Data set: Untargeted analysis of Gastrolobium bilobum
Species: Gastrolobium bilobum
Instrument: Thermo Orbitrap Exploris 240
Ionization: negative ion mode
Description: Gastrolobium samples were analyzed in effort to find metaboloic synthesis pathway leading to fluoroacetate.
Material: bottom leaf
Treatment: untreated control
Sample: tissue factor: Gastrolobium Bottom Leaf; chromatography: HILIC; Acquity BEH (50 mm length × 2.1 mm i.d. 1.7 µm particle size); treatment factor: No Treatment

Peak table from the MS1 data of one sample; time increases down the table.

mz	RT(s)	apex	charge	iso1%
348.0338	52	7.4e4	-	-
331.0236	52	5.3e4	-	-
163.8973	52	4.9e4	-	-
333.1193	52	5.9e4	-	-
297.1529	52	5.9e4	-	-
231.9456	52	1.9e5	-	-
345.1191	52	1.8e5	-	-
135.0445	52	1.4e5	-	-
191.8551	52	6.4e4	-	-
134.8946	52	1.2e5	-	-
249.0369	52	5.0e4	-	-
99.0087	52	3.8e5	-	-
278.0882	52	5.5e4	-	-
496.2402	52	5.4e4	-	-
362.1094	52	6.5e4	-	-
88.0040	52	6.5e4	-	-
146.0346	53	5.4e4	-	-
79.0176	53	5.2e4	-	-
235.0583	53	1.2e5	-	-
318.9397	53	6.2e4	-	-
143.0350	53	5.8e4	-	-
377.1088	53	5.4e4	-	-
288.9655	53	1.6e5	-	-
68.0016	54	1.3e5	-	-
462.1616	54	1.1e5	-	-
363.0571	54	5.0e4	-	-
305.9553	54	4.8e4	-	-
100.0040	54	2.7e5	-	-
336.9990	54	8.9e4	-	-
158.0176	54	8.5e4	-	-
279.0097	54	6.3e4	-	-
257.0281	54	1.4e5	-	-
231.0800	54	5.1e4	-	-
381.0676	54	5.6e5	-	-
274.0181	54	1.5e5	-	-
68.9958	54	1.1e5	-	-
341.0303	54	5.6e4	-	-
289.9921	54	6.5e4	-	-
246.9991	54	5.1e4	-	-
382.0710	55	9.6e4	-	-
